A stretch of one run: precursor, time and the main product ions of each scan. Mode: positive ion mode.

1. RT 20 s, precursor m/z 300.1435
m/z       Abundance
93.0698   4
121.0641  100
122.0664  7
138.0911  15
144.0995  4
151.0954  4
175.0402  3
187.0012  3
192.0830  4
217.0356  3
221.0098  4
231.0974  4
276.0770  3
300.1424  28

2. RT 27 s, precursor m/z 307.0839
m/z       Abundance
76.0365   23
84.0461   14
127.0391  29
130.0491  100
131.0477  35
167.9897  13
177.0368  19
179.0494  19
237.0380  19
243.0355  15
257.0759  17
288.0550  15
289.1000  13
307.0848  75

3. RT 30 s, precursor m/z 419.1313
m/z       Abundance
85.0275   40
97.0280   19
127.0380  26
145.0485  57
185.0097  21
203.0223  46
221.0348  21
234.0555  24
263.0468  27
286.0819  100
305.0528  16
341.0759  25
409.1010  87
410.1038  14

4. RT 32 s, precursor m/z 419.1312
m/z       Abundance
85.0278   25
97.0265   13
127.0379  15
145.0490  84
203.0226  48
221.0321  28
234.0563  11
245.0367  15
263.0441  22
286.0815  61
305.0543  17
323.0646  24
341.0737  13
409.1023  100

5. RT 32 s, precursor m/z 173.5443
m/z       Abundance
97.0283   3
115.0021  4
116.9876  3
119.0176  4
128.0225  8
137.0273  3
139.0361  6
145.0455  3
150.0152  3
161.0123  3
162.0381  22
171.0103  4
171.0414  100
171.1231  3

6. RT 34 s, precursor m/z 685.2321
m/z       Abundance
127.0379  12
145.0487  29
185.0113  12
203.0227  19
263.0444  9
286.0826  30
305.0532  9
341.0750  8
365.0732  9
367.1073  9
409.1014  38
419.1307  100
420.1299  7
571.1535  41

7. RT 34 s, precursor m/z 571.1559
m/z       Abundance
185.0146  19
203.0231  64
221.0334  21
245.0306  18
263.0460  26
289.0854  15
303.0714  11
305.0574  76
323.0658  25
341.0789  22
365.0767  24
366.0769  10
409.1031  15
571.1555  100

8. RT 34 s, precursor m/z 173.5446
m/z       Abundance
85.0290   2
119.0182  3
123.0270  2
128.0210  3
132.9967  1
137.0274  2
143.0032  2
148.0379  3
150.0167  2
161.0159  3
162.0366  23
162.1538  2
170.9835  1
171.0416  100

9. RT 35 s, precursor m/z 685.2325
m/z       Abundance
85.0278   17
127.0402  15
145.0484  30
185.0134  10
203.0245  18
221.0300  7
245.0326  12
263.0432  9
286.0807  33
323.0627  9
409.1024  43
419.1329  100
420.1338  18
571.1542  32

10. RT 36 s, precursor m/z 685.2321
m/z       Abundance
85.0272   6
145.0490  14
203.0231  8
263.0448  5
267.1081  6
286.0785  24
323.0642  10
367.1100  5
409.1020  27
419.1315  100
420.1311  16
552.1818  6
571.1530  18
572.1594  6

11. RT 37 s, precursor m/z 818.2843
m/z       Abundance
85.0278   7
127.0399  7
145.0500  23
185.0111  11
203.0210  7
234.0574  9
286.0826  19
323.0680  9
409.1008  33
419.1324  100
420.1328  18
552.1827  30
552.6844  12
571.1551  15

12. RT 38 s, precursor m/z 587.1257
m/z       Abundance
145.0445  15
234.9895  58
253.0056  13
261.0081  20
275.0215  100
276.0274  12
292.0244  18
293.0262  27
303.0176  17
320.0065  18
321.0247  69
339.0334  24
425.0681  40
587.1205  56

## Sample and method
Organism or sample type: Citrus sinensis
Acquired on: maXis 4G
Preparation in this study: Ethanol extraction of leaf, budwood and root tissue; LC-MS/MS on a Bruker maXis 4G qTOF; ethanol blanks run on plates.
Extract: ethanol
Dataset: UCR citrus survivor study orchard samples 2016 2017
